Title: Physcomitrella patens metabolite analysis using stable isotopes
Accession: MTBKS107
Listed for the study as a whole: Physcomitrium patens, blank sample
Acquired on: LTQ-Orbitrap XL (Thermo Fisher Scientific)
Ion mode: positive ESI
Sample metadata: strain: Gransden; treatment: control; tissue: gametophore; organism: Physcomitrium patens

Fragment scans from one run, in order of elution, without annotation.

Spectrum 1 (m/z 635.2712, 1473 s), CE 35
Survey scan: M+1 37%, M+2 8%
MZ: 617.2308 618.1862 607.2198 589.2310 472.1622
int: 1.00 0.21 0.07 0.06 0.05

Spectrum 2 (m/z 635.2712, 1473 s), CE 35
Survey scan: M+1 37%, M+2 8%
MZ: 617.2372 618.2425 607.1922 589.3211 472.2281 590.3129
int: 1.00 0.35 0.11 0.09 0.08 0.04

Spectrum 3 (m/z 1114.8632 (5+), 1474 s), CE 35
MZ: 1352.7167 1368.4969 1364.7919 1351.9949 1279.0470 1081.1324 1331.8788 1356.4821 1327.8932 1336.0509 1330.3085 1324.2048 1323.4244 1331.2535
int: 1.00 0.80 0.73 0.65 0.47 0.43 0.39 0.39 0.32 0.31 0.28 0.25 0.24 0.23

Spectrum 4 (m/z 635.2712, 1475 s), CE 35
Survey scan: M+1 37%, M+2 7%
MZ: 617.2426 618.2321 607.1633 589.2730 472.2443 590.3201 608.3027 480.1182
int: 1.00 0.29 0.15 0.13 0.08 0.05 0.05 0.04

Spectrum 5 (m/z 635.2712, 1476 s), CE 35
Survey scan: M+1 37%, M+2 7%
MZ: 617.2765 618.2244 607.2473 589.2679 472.1607 590.3144 608.2446 454.2408 473.2579 498.1861
int: 1.00 0.40 0.21 0.15 0.14 0.09 0.08 0.05 0.04 0.04

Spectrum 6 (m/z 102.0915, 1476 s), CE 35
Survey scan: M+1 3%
MZ: 81.6607 60.1079 90.2966 74.1521 85.1264
int: 1.00 0.49 0.43 0.09 0.05

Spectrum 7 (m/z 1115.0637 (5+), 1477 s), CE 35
MZ: 1352.5562 1368.5370 1364.7092 1327.5815 1356.3469 1081.4402 1278.8591 1347.8678 1331.3198 1371.3927 1360.5807 1331.9833 1279.5104 1080.6957
int: 1.00 0.45 0.45 0.27 0.27 0.27 0.24 0.22 0.22 0.20 0.16 0.16 0.16 0.15

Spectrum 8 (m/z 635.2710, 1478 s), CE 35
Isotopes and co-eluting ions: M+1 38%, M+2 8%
MZ: 617.2286 618.2088 607.1826 589.2332 472.2579 608.1998 590.3260 454.2184 480.1730
int: 1.00 0.26 0.21 0.17 0.13 0.07 0.06 0.05 0.05

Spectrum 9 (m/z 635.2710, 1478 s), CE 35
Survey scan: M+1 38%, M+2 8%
MZ: 617.1880 618.2094 607.2493 589.2601 472.2261 608.2916 590.3162 454.2498 473.2151 480.2123 498.1174
int: 1.00 0.46 0.27 0.20 0.17 0.12 0.11 0.06 0.06 0.06 0.05

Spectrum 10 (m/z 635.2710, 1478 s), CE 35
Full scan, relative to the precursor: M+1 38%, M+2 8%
MZ: 619.2530 618.3842 591.3204 609.3653 608.4078 590.2654 473.2348 617.6841 474.3024 472.2169 607.7134 455.2722 481.2088 456.3026
int: 1.00 0.87 0.27 0.23 0.22 0.17 0.16 0.14 0.09 0.08 0.06 0.05 0.05 0.05

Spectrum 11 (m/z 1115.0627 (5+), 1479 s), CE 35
MZ: 1352.7615 1351.9490 1368.4617 1365.0471 1331.8988 1081.2637 1279.5415 1327.2916 1095.0505 1369.1648 1320.7666 1330.2977 1371.6300 1323.3336
int: 1.00 0.74 0.69 0.51 0.44 0.41 0.34 0.30 0.25 0.25 0.25 0.24 0.23 0.21

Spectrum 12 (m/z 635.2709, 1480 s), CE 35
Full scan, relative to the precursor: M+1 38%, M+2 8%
MZ: 617.1702 618.2374 607.2027 589.2571 472.2454 590.2353 454.2988 608.2564 480.1723 498.1263
int: 1.00 0.32 0.24 0.21 0.13 0.08 0.07 0.07 0.07 0.05

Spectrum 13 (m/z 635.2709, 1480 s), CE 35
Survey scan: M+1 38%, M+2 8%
MZ: 617.2090 607.2690 589.2824 472.1897 618.1854 454.2976 480.2441 498.1783
int: 1.00 0.24 0.19 0.15 0.15 0.06 0.05 0.04

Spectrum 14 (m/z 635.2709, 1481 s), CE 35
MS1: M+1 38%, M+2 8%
MZ: 619.2091 618.1710 609.3620 591.2881 608.3822 473.2198 590.3958 474.2499 472.2346 455.3082 456.2770
int: 1.00 0.43 0.21 0.20 0.17 0.11 0.11 0.10 0.06 0.06 0.04

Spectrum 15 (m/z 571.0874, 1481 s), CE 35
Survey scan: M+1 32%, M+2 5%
MZ: 511.1057 405.1085 483.1175 553.1473 437.1254 525.1287 419.1797 543.0261 529.2051 512.0903
int: 1.00 0.33 0.31 0.21 0.14 0.08 0.08 0.07 0.07 0.06

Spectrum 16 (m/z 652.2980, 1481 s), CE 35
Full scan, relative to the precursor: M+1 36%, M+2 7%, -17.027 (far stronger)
MZ: 634.3699 633.7415 515.2827 606.2523 624.3508 514.2814 585.2933 590.4416 470.2711 608.2405 471.0546 605.0148 386.4050 497.1615
int: 1.00 0.46 0.34 0.24 0.24 0.13 0.13 0.12 0.12 0.11 0.11 0.10 0.10 0.09

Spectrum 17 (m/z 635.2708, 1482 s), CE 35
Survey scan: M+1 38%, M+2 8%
MZ: 617.2430 618.2601 607.2382 589.2994 472.1190 590.2651 608.3259 480.1953 454.2051 498.1328 473.3207
int: 1.00 0.28 0.24 0.20 0.16 0.09 0.08 0.07 0.06 0.05 0.04

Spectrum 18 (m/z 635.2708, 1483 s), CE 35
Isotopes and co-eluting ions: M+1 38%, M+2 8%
MZ: 617.2040 618.2314 607.2171 589.2966 472.1533 608.2712 590.3237 454.2035 473.2536 480.2177 498.1300
int: 1.00 0.49 0.28 0.21 0.19 0.13 0.11 0.08 0.06 0.05 0.05

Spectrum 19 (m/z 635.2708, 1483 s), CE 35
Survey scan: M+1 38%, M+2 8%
MZ: 619.2670 618.3860 591.3062 609.2489 608.4037 473.2243 590.2759 474.2447 472.2964 617.5230 455.2910 482.1346 456.2349 601.2495
int: 1.00 0.55 0.25 0.21 0.20 0.12 0.11 0.11 0.08 0.08 0.06 0.05 0.04 0.04

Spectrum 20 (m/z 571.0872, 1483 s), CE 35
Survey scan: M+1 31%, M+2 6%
MZ: 511.0953 405.1519 483.1001 553.0738 437.0977 525.0991 419.1204 529.2263 543.1586 512.2405
int: 1.00 0.29 0.28 0.22 0.14 0.09 0.09 0.06 0.06 0.04

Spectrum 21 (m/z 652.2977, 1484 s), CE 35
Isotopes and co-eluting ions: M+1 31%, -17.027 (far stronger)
MZ: 634.1789 633.0435 624.3456 606.6083 616.2710 634.8582 489.4277 339.4194 593.1081 411.3135 628.9770 202.0063 570.8958 522.4157
int: 1.00 0.36 0.19 0.14 0.11 0.10 0.10 0.08 0.07 0.06 0.06 0.05 0.05 0.04

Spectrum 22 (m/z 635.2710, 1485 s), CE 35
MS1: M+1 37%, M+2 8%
MZ: 617.1436 618.2120 607.1824 589.2976 472.1596 454.1596 590.3741 608.2860 480.1789 498.1335 470.0964
int: 1.00 0.32 0.24 0.20 0.16 0.07 0.07 0.07 0.06 0.04 0.04

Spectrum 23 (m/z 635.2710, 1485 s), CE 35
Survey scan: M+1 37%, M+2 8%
MZ: 617.1968 607.1825 618.2203 589.3224 472.2947 454.2289 608.3040 590.2742 480.1962 498.2137
int: 1.00 0.27 0.25 0.21 0.17 0.07 0.07 0.06 0.06 0.05

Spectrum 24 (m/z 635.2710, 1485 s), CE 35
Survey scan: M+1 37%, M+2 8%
MZ: 619.2543 618.4262 591.2695 609.2227 608.2177 473.2254 590.2418 474.1418 617.6144 472.2357 455.3125 482.1835 456.3643 481.2095
int: 1.00 0.65 0.28 0.27 0.16 0.13 0.11 0.10 0.08 0.07 0.07 0.05 0.05 0.05

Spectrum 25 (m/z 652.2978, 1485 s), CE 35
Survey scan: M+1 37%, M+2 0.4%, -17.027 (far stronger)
MZ: 634.4133 633.7761 606.2280 624.3597 635.4373 632.9019 490.2780 470.8629 616.1528 623.4948 514.1204 489.2250 608.1298 499.3897
int: 1.00 0.61 0.34 0.29 0.21 0.20 0.17 0.17 0.15 0.12 0.10 0.10 0.09 0.09

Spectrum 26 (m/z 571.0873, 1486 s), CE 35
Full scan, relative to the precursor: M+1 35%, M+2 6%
MZ: 511.0884 405.0844 483.1498 553.1258 437.1151 419.0543 525.0856 512.0993 529.0695 543.0840
int: 1.00 0.33 0.29 0.19 0.14 0.10 0.08 0.07 0.06 0.06

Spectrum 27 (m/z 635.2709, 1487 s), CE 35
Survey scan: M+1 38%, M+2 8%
MZ: 617.2422 618.3018 607.1977 589.1937 472.2272 590.3875 608.3057 454.2839 480.2037 498.1572 470.0544
int: 1.00 0.27 0.23 0.22 0.14 0.09 0.07 0.06 0.06 0.04 0.04

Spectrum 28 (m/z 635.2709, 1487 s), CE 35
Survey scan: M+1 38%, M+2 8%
MZ: 617.1846 607.2001 589.3105 618.1774 472.1437 454.2031 480.2049 608.1913 498.1115 590.3907
int: 1.00 0.29 0.23 0.19 0.18 0.07 0.06 0.06 0.05 0.05

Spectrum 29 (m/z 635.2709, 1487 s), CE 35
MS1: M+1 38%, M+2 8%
MZ: 619.2424 591.2922 609.2281 618.2408 474.1500 608.3495 473.2431 590.3048 472.2433 456.2360 617.4698 482.2288
int: 1.00 0.25 0.22 0.19 0.11 0.11 0.08 0.07 0.06 0.05 0.04 0.04

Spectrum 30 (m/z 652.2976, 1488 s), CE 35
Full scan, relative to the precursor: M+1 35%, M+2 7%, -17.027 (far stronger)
MZ: 634.1625 633.2529 624.2386 615.4935 499.1763 620.2629 643.1528 488.4164 386.3513 635.2236 489.1851 471.2025 596.9040 305.0727
int: 1.00 0.74 0.29 0.22 0.19 0.17 0.17 0.15 0.15 0.15 0.13 0.11 0.11 0.10
